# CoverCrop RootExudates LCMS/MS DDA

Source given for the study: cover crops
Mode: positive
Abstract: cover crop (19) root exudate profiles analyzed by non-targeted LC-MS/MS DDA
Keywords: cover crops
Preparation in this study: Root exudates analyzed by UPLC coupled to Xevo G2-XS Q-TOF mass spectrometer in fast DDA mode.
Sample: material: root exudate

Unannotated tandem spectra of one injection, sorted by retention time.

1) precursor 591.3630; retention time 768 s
{"mz_values": [100.1151, 239.0297, 245.0219, 246.2276, 295.1293, 296.1116, 330.1543, 363.1790, 383.3219, 458.3018, 517.4131, 531.4868, 532.4657, 576.0404],
 "intensity_values": [56, 72, 53, 67, 56, 70, 51, 53, 100, 91, 88, 81, 51, 58]}

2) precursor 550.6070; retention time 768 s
{"mz_values": [123.1191, 203.9801, 233.1726, 263.2242, 281.3034, 289.2475, 358.1439, 373.2359, 398.8031, 419.2994, 460.0508, 469.3323, 509.3204, 534.4272],
 "intensity_values": [45, 47, 52, 40, 41, 41, 72, 43, 100, 48, 59, 48, 41, 41]}

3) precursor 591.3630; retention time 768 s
{"mz_values": [194.0876, 209.1220, 211.1063, 250.1520, 261.1360, 293.1229, 307.1856, 337.2462, 404.2739, 478.4200, 487.4589, 551.3015, 573.4894, 591.3627],
 "intensity_values": [16, 16, 27, 15, 16, 19, 19, 15, 20, 15, 33, 19, 34, 100]}

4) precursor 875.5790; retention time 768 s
{"mz_values": [177.1449, 253.0691, 268.1289, 355.0671, 383.0845, 477.4218, 503.9138, 554.1674, 584.4243, 709.4374, 713.5341, 739.1037, 774.7651, 851.5798],
 "intensity_values": [41, 76, 41, 41, 51, 59, 53, 47, 53, 57, 45, 100, 57, 43]}

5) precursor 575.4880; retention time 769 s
{"mz_values": [124.1281, 161.1402, 219.0271, 219.1830, 287.2713, 333.2781, 347.2936, 389.3730, 403.3442, 419.2891, 462.4202, 467.8105, 474.3237, 530.3633],
 "intensity_values": [51, 72, 57, 66, 64, 78, 40, 100, 66, 40, 88, 51, 79, 79]}

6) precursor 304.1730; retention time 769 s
{"mz_values": [62.9883, 88.9954, 123.1153, 135.1187, 159.0846, 175.1437, 203.1048, 218.2024, 235.1552, 237.1449, 260.1547, 273.0803, 275.1628, 275.1771],
 "intensity_values": [29, 29, 68, 41, 26, 30, 38, 100, 29, 26, 26, 26, 55, 72]}

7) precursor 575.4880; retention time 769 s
{"mz_values": [205.1248, 396.2413, 423.2304, 433.3636, 447.9505],
 "intensity_values": [100, 76, 65, 60, 64]}

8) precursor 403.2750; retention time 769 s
{"mz_values": [161.0524, 175.0574, 189.0693, 189.1654, 191.0876, 201.1594, 203.1050, 205.1042, 206.1089, 218.1139, 227.1802, 311.2805, 353.3299, 403.2710],
 "intensity_values": [56, 73, 86, 59, 86, 51, 65, 58, 48, 89, 52, 49, 100, 51]}

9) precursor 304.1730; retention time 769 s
{"mz_values": [81.0682, 99.0473, 123.0163, 143.0937, 186.1062, 197.1295, 204.1812, 207.0962, 209.1180, 220.1011, 222.1216, 260.1487, 264.0879, 273.8360],
 "intensity_values": [35, 52, 40, 71, 37, 100, 38, 50, 40, 42, 71, 46, 58, 37]}

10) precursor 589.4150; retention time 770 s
{"mz_values": [221.1153, 231.1310, 278.2852, 296.9875, 377.3202, 386.1297, 401.3732, 415.3541, 444.3441, 489.4392, 531.3997, 532.4258, 544.3643, 549.3513],
 "intensity_values": [52, 80, 61, 57, 67, 63, 87, 74, 52, 65, 100, 65, 54, 70]}

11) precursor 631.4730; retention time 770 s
{"mz_values": [144.0746, 175.1599, 195.1203, 235.2101, 311.2196, 335.2248, 371.2979, 501.3972, 543.4551, 568.2297, 569.4813, 569.4966, 577.3932, 613.5150],
 "intensity_values": [38, 31, 32, 31, 40, 42, 36, 100, 62, 50, 35, 30, 71, 47]}

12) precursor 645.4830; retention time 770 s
{"mz_values": [133.0849, 167.0894, 273.0995, 285.0698, 424.9407, 486.3931, 503.4226, 519.2590, 527.8893, 533.9960, 583.4911, 605.3292, 618.2809, 627.5351],
 "intensity_values": [49, 41, 76, 49, 53, 53, 46, 46, 54, 100, 70, 73, 51, 51]}

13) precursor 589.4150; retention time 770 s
{"mz_values": [119.0898, 177.0863, 177.1629, 237.0997, 265.1078, 298.2043, 349.2088, 372.3344, 400.7802, 466.2256, 474.3057, 479.4442, 529.4187, 589.4219],
 "intensity_values": [4, 4, 4, 4, 6, 7, 5, 4, 5, 5, 7, 5, 4, 100]}

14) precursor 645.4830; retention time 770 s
{"mz_values": [118.9690, 309.2031, 333.2875, 376.2160, 385.2094, 420.4007, 473.4086, 485.3826, 487.4269, 557.4489, 585.4594, 586.2309, 609.4774, 645.4761],
 "intensity_values": [23, 39, 29, 34, 31, 35, 31, 24, 27, 39, 25, 34, 28, 100]}

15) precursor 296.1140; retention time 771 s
{"mz_values": [71.0844, 80.0236, 94.0690, 102.0891, 123.0824, 176.1136, 184.0742, 197.0704, 239.1618, 254.2842, 256.2665, 266.1452, 267.1169, 269.7962],
 "intensity_values": [44, 69, 50, 56, 69, 75, 73, 48, 46, 83, 83, 83, 100, 52]}

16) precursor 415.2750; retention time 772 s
{"mz_values": [93.0699, 97.0982, 159.1106, 160.0674, 162.0595, 167.0545, 189.0781, 213.1597, 219.1201, 229.0991, 247.1861, 299.1109, 325.2943, 369.3600],
 "intensity_values": [32, 38, 46, 34, 34, 34, 69, 100, 45, 36, 41, 50, 46, 68]}

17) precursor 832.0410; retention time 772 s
{"mz_values": [221.0772, 221.0906, 281.0464, 281.0645, 355.0688, 355.0911, 356.0753, 369.1271, 415.0381, 430.0888, 503.0881, 578.1307, 815.2134, 832.0524],
 "intensity_values": [20, 44, 24, 23, 100, 19, 54, 13, 13, 13, 10, 11, 16, 77]}

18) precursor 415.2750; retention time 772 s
{"mz_values": [97.1004, 175.0605, 189.0710, 201.0772, 287.1974, 295.2524, 335.2796, 341.2144, 364.3107, 365.3427, 375.2751, 379.3471, 387.3732, 415.2694],
 "intensity_values": [67, 66, 54, 86, 84, 63, 61, 49, 43, 61, 96, 100, 70, 80]}

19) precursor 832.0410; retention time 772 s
{"mz_values": [197.1444, 221.0782, 221.0901, 244.1675, 281.0548, 282.0555, 355.0703, 355.0894, 416.0311, 429.0920, 430.0750, 503.1280, 597.3951, 673.9661],
 "intensity_values": [9, 20, 33, 9, 34, 17, 100, 25, 11, 43, 10, 10, 9, 10]}

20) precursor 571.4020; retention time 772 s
{"mz_values": [88.0751, 177.1170, 217.1485, 219.0305, 220.2218, 303.0448, 330.2032, 338.1803, 389.2039, 421.2199, 445.3038, 490.9835, 511.3204, 511.3707],
 "intensity_values": [37, 62, 28, 27, 37, 48, 27, 27, 30, 37, 37, 28, 42, 100]}

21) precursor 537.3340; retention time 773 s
{"mz_values": [126.0300, 215.0862, 220.2171, 300.3246, 306.2158, 339.2514, 414.8166, 423.2306, 463.2469, 491.2013, 497.2775, 519.2253, 519.2885, 537.3390],
 "intensity_values": [6, 6, 6, 9, 6, 6, 13, 7, 24, 7, 18, 6, 10, 100]}

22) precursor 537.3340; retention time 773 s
{"mz_values": [97.1057, 133.1015, 181.1651, 186.0866, 195.1085, 231.0182, 233.0947, 342.0208, 349.2237, 366.1968, 433.2739, 497.2711, 520.7342, 537.3322],
 "intensity_values": [18, 17, 16, 13, 13, 25, 13, 14, 21, 22, 19, 23, 13, 100]}

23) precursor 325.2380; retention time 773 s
{"mz_values": [99.0870, 122.9258, 138.1325, 143.0902, 157.0034, 159.1189, 200.1438, 201.1222, 202.0648, 254.1071, 279.2389, 284.2949, 285.0985, 285.1120],
 "intensity_values": [38, 43, 35, 37, 53, 38, 41, 35, 34, 57, 40, 100, 53, 71]}

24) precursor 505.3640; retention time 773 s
{"mz_values": [71.0921, 121.0750, 143.0395, 150.0551, 175.1002, 241.0935, 282.0451, 326.0344, 389.3455, 392.3112, 423.2057, 423.2265, 487.4127, 487.4365],
 "intensity_values": [27, 34, 57, 20, 65, 41, 26, 39, 36, 18, 91, 100, 42, 57]}

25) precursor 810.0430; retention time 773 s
{"mz_values": [163.0102, 173.1179, 359.2187, 387.3048, 430.1964, 471.2206, 578.0039, 602.4590, 674.1174, 711.6062, 765.2001, 765.4619, 792.1234, 810.0446],
 "intensity_values": [5, 5, 10, 4, 4, 4, 4, 5, 6, 6, 5, 4, 4, 100]}

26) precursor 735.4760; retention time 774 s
{"mz_values": [273.7332, 323.1569, 333.1453, 337.2028, 353.7448, 359.2001, 379.2535, 453.2103, 592.2762, 651.3148, 670.9855, 689.4389, 703.4457, 735.4739],
 "intensity_values": [10, 11, 12, 9, 9, 13, 9, 9, 9, 9, 13, 9, 10, 100]}

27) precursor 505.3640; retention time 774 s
{"mz_values": [109.1017, 168.1431, 176.1489, 211.0898, 250.1700, 278.1023, 287.1485, 317.0804, 423.2092, 423.2303, 433.3781, 465.3119, 465.3516, 487.3942],
 "intensity_values": [14, 7, 8, 8, 12, 8, 7, 8, 100, 15, 11, 7, 9, 11]}

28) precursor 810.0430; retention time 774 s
{"mz_values": [137.0543, 272.7291, 367.2244, 406.2977, 448.3610, 524.1382, 538.4324, 543.0518, 669.0754, 731.9095, 753.1940, 768.9788, 779.9992, 810.0411],
 "intensity_values": [3, 4, 3, 3, 6, 5, 3, 3, 3, 3, 4, 3, 3, 100]}

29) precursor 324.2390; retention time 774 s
{"mz_values": [107.0902, 124.0890, 133.0909, 149.0233, 157.0913, 226.1646, 280.1203, 283.0692, 283.2637, 283.2773, 292.1776, 293.1310, 308.1591, 324.2432],
 "intensity_values": [22, 17, 17, 16, 19, 17, 20, 19, 100, 54, 16, 16, 15, 40]}

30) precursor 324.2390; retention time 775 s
{"mz_values": [82.0773, 109.0655, 144.9401, 157.0619, 163.9853, 181.1046, 188.0551, 209.0779, 268.1393, 271.2428, 283.2614, 283.2772, 284.2635, 284.2886],
 "intensity_values": [26, 28, 36, 28, 21, 25, 25, 21, 34, 25, 100, 72, 64, 50]}

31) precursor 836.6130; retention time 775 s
{"mz_values": [123.0422, 170.1621, 357.0656, 383.1439, 425.2679, 438.9277, 458.7345, 535.8859, 554.9639, 695.5917, 707.4647, 751.5016, 787.5360, 794.5554],
 "intensity_values": [55, 47, 65, 45, 64, 56, 53, 51, 47, 73, 100, 76, 87, 49]}

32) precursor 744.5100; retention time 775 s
{"mz_values": [59.0519, 221.1423, 408.2690, 413.2844, 475.2467, 483.2355, 503.3661, 512.3383, 541.1313, 559.4377, 614.4405, 617.4660, 703.4462, 744.5073],
 "intensity_values": [28, 35, 23, 30, 27, 26, 23, 55, 51, 29, 83, 23, 33, 100]}

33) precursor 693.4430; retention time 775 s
{"mz_values": [73.0639, 117.0983, 140.9233, 145.1330, 217.1938, 231.0492, 334.1718, 560.0167, 610.7119, 619.5242, 631.5307, 653.3370, 690.5876, 693.4375],
 "intensity_values": [26, 45, 45, 44, 40, 32, 31, 35, 27, 29, 30, 27, 30, 100]}

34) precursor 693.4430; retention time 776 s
{"mz_values": [173.1288, 212.0497, 279.1628, 375.2702, 408.9244, 418.0641, 420.1773, 443.3665, 493.1915, 519.4114, 551.1687, 641.5264, 658.4996, 693.4497],
 "intensity_values": [8, 7, 7, 6, 6, 6, 7, 8, 7, 8, 7, 9, 6, 100]}

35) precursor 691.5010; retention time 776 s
{"mz_values": [89.0614, 117.0913, 257.1944, 337.2466, 376.3328, 395.0704, 400.2670, 454.4286, 515.4703, 519.4655, 560.4525, 582.9467, 650.5319, 651.4255],
 "intensity_values": [34, 47, 29, 29, 29, 38, 36, 49, 31, 100, 40, 43, 30, 34]}

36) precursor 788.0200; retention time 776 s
{"mz_values": [96.9202, 158.1056, 281.1406, 295.1478, 428.3745, 476.7930, 483.3704, 517.4462, 593.3818, 616.5491, 659.4852, 717.5760, 728.4475, 788.0276],
 "intensity_values": [5, 5, 5, 4, 11, 10, 4, 4, 5, 6, 4, 4, 5, 100]}

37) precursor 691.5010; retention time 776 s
{"mz_values": [197.0732, 207.0699, 210.0888, 236.1791, 263.2463, 286.1388, 395.0729, 472.3373, 550.4939, 570.3763, 601.4844, 615.5453, 674.6650, 691.5113],
 "intensity_values": [29, 21, 20, 23, 15, 22, 24, 22, 47, 21, 15, 26, 20, 100]}

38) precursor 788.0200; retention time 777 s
{"mz_values": [247.1475, 283.1286, 306.7135, 333.2511, 385.2490, 391.2301, 434.8939, 643.4651, 672.3243, 672.3734, 672.5051, 725.5567, 742.4773, 788.0110],
 "intensity_values": [23, 32, 26, 26, 35, 25, 31, 33, 29, 23, 44, 25, 26, 100]}

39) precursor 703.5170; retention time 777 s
{"mz_values": [115.0852, 167.1162, 295.0854, 305.1120, 425.9683, 433.3740, 441.3947, 517.3068, 567.5276, 589.4869, 641.5381, 643.5459, 670.4673, 703.5268],
 "intensity_values": [19, 10, 13, 10, 10, 16, 12, 13, 11, 11, 21, 17, 21, 100]}

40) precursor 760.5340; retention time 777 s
{"mz_values": [173.1189, 227.1447, 335.2203, 423.2374, 451.3467, 466.3550, 478.4293, 485.3710, 557.4414, 567.4512, 701.5166, 719.4659, 721.0011, 760.5350],
 "intensity_values": [8, 5, 6, 6, 6, 10, 6, 6, 8, 6, 6, 10, 6, 100]}

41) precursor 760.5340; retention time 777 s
{"mz_values": [117.0519, 117.0933, 237.0574, 281.0551, 293.1459, 308.2268, 505.4221, 519.3929, 520.2769, 545.4675, 559.4806, 701.5492, 729.5320, 760.5264],
 "intensity_values": [6, 8, 9, 6, 8, 7, 7, 19, 14, 8, 9, 10, 11, 100]}

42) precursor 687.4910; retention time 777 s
{"mz_values": [133.0853, 211.0965, 289.1606, 352.1729, 443.3853, 469.2723, 586.5623, 601.3578, 606.9660, 612.3806, 630.2985, 647.5145, 669.5128, 687.4932],
 "intensity_values": [20, 23, 24, 30, 25, 20, 25, 22, 27, 19, 18, 24, 46, 100]}

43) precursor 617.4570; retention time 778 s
{"mz_values": [90.0684, 103.0174, 153.0530, 239.0839, 253.1427, 285.8568, 305.2155, 488.3102, 502.3806, 529.5046, 555.3443, 555.5321, 557.4317, 571.3549],
 "intensity_values": [62, 55, 47, 45, 55, 75, 62, 92, 100, 45, 49, 45, 47, 51]}

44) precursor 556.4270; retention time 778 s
{"mz_values": [113.0556, 131.0666, 154.0828, 172.0988, 190.1056, 209.1319, 247.0521, 371.2318, 410.2501, 435.1724, 475.3975, 538.4529, 539.4391, 539.4572],
 "intensity_values": [45, 43, 80, 53, 45, 100, 51, 47, 53, 80, 57, 45, 49, 57]}

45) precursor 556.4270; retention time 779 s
{"mz_values": [121.1068, 154.0876, 177.1106, 232.0909, 244.0686, 267.0916, 279.0887, 299.1533, 474.4174, 516.2524, 538.4473, 539.4587, 551.3187, 556.4221],
 "intensity_values": [40, 100, 25, 24, 24, 34, 38, 26, 25, 25, 66, 44, 25, 37]}

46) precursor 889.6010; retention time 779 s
{"mz_values": [248.1008, 299.2118, 401.2175, 419.4011, 461.3534, 483.3695, 521.3395, 688.3120, 773.3710, 783.9274, 797.9363, 826.9904, 831.6927, 889.6082],
 "intensity_values": [3, 11, 5, 4, 5, 7, 11, 4, 5, 9, 4, 7, 4, 100]}

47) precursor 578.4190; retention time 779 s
{"mz_values": [117.0937, 253.2340, 291.0722, 301.0689, 303.2287, 319.1646, 346.1115, 362.3221, 451.3063, 475.3608, 497.1450, 497.2690, 519.4340, 521.2108],
 "intensity_values": [49, 81, 45, 43, 100, 27, 31, 33, 45, 32, 48, 28, 29, 39]}

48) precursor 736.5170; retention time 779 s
{"mz_values": [107.0865, 154.0932, 163.1454, 327.0187, 363.1691, 452.2313, 565.4964, 606.0457, 673.4325, 677.5172, 686.9077, 699.4964, 730.8350, 736.5225],
 "intensity_values": [7, 11, 9, 7, 8, 7, 13, 8, 8, 7, 16, 21, 12, 100]}

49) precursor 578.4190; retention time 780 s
{"mz_values": [121.1029, 145.1021, 155.1125, 209.1090, 242.1396, 301.0707, 301.0905, 352.2400, 437.2788, 443.3072, 451.2838, 462.3183, 542.4447, 560.5427],
 "intensity_values": [34, 46, 50, 41, 36, 39, 43, 51, 39, 42, 46, 35, 100, 42]}

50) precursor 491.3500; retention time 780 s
{"mz_values": [207.1020, 245.1934, 258.1632, 275.1890, 337.2351, 347.2813, 363.1735, 407.4716, 418.3263, 423.2182, 424.2253, 445.2025, 451.2986, 476.0164],
 "intensity_values": [28, 23, 20, 32, 21, 27, 21, 26, 28, 100, 24, 39, 94, 35]}

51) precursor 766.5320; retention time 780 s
{"mz_values": [99.0828, 184.1378, 325.8571, 334.0631, 367.1291, 419.2772, 490.2264, 505.3347, 536.9678, 564.3279, 590.5123, 725.5531, 746.0074, 766.5253],
 "intensity_values": [5, 5, 4, 4, 5, 6, 4, 5, 4, 5, 6, 4, 8, 100]}

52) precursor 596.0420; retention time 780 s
{"mz_values": [89.0586, 141.1693, 147.1132, 163.1498, 234.0970, 252.2061, 277.1476, 277.2003, 281.0580, 295.2776, 314.2100, 326.1270, 426.2255, 596.0452],
 "intensity_values": [20, 14, 11, 12, 14, 17, 19, 17, 12, 19, 13, 14, 23, 100]}

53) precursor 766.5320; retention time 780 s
{"mz_values": [59.0608, 117.0944, 283.2616, 284.1114, 387.2797, 453.3324, 541.6149, 567.3635, 651.4323, 668.4803, 681.4330, 707.7780, 721.5734, 766.5252],
 "intensity_values": [3, 4, 3, 4, 3, 5, 5, 5, 3, 3, 3, 4, 3, 100]}

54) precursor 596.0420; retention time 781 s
{"mz_values": [177.0817, 189.0504, 207.1783, 228.1701, 327.2833, 346.2909, 361.3003, 381.1806, 513.0072, 538.2244, 549.1996, 555.3698, 578.4668, 596.0491],
 "intensity_values": [7, 6, 7, 10, 9, 10, 12, 16, 6, 9, 13, 7, 7, 100]}

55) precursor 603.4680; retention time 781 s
{"mz_values": [137.1221, 163.1536, 203.0734, 266.1518, 266.1639, 315.2331, 380.9948, 395.0407, 448.4203, 485.3845, 543.4409, 549.4831, 585.4855, 603.4681],
 "intensity_values": [5, 5, 5, 27, 10, 7, 5, 5, 7, 7, 12, 8, 7, 100]}

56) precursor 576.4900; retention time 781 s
{"mz_values": [107.0862, 133.1081, 167.0773, 177.1250, 187.1542, 203.0637, 293.2035, 376.3290, 461.4067, 487.4553, 488.4533, 518.4824, 530.4958, 534.4279],
 "intensity_values": [44, 33, 32, 46, 51, 37, 100, 37, 44, 38, 51, 36, 41, 78]}

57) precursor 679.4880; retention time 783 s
{"mz_values": [205.0494, 239.1163, 239.1314, 307.2776, 403.3990, 482.0910, 485.4362, 538.5131, 546.1665, 599.3929, 619.4153, 631.4544, 677.9014, 679.4788],
 "intensity_values": [56, 83, 54, 66, 37, 39, 37, 40, 63, 45, 39, 40, 42, 100]}

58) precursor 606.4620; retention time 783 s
{"mz_values": [59.0468, 107.0854, 139.1140, 194.1552, 251.1291, 269.1451, 321.2723, 325.3237, 403.3479, 454.2227, 465.3886, 477.3614, 547.4502, 551.2074],
 "intensity_values": [31, 36, 55, 31, 45, 100, 92, 46, 34, 39, 44, 76, 53, 53]}

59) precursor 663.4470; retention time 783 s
{"mz_values": [149.1396, 255.1250, 285.1717, 287.1284, 317.9614, 330.2437, 358.2457, 399.3262, 404.3635, 495.2727, 517.4422, 595.4669, 643.1097, 663.4419],
 "intensity_values": [12, 8, 7, 8, 8, 9, 21, 12, 8, 12, 8, 7, 11, 100]}

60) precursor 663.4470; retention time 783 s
{"mz_values": [151.1494, 191.0721, 276.1851, 290.2204, 447.1765, 495.2718, 501.4595, 551.3354, 575.5198, 580.4553, 588.4261, 603.4502, 607.4074, 663.4503],
 "intensity_values": [11, 10, 31, 8, 12, 32, 12, 18, 13, 13, 15, 15, 9, 100]}
